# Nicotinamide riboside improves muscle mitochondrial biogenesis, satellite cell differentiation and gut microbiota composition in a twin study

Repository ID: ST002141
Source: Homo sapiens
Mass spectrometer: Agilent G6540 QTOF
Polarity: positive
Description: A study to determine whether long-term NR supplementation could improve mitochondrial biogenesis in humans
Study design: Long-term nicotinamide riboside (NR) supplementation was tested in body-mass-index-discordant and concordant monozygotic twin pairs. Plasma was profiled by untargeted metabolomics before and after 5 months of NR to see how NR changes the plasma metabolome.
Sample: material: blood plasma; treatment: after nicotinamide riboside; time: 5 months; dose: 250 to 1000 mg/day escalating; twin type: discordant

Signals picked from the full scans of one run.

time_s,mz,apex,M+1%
54,102.092,9.4e2,-
54,131.162,5.7e2,-
54,451.166,4.7e2,-
54,296.166,2.1e3,-
54,96.044,1.8e3,-
54,346.223,5.3e2,-
54,462.318,4.2e2,-
55,805.621,2.1e3,-
55,835.665,1.3e3,-
55,833.649,1.3e3,54
55,129.102,1.1e3,-
55,755.357,1.1e3,-
55,371.327,9.4e2,-
55,827.697,8.0e2,-
55,836.618,7.9e2,-
55,378.196,7.7e2,-
55,287.235,5.9e2,-
55,849.621,5.6e2,-
55,325.199,5.4e2,-
55,831.637,4.1e2,-
55,738.353,2.3e3,43
55,797.652,2.1e3,57
55,803.605,1.1e3,61
55,359.263,8.1e2,-
55,321.217,5.7e2,-
55,153.100,4.9e2,-
55,825.683,4.6e2,-
56,807.632,2.3e3,-
56,970.611,8.9e2,-
56,216.196,6.7e2,-
56,346.127,6.3e2,-
56,672.525,5.4e2,-
57,192.139,1.9e3,21
57,457.216,1.8e3,-
57,781.619,1.6e3,-
57,771.633,1.3e3,61
57,779.607,7.9e2,-
57,251.129,7.5e2,-
57,326.189,7.4e2,-
57,379.201,7.2e2,-
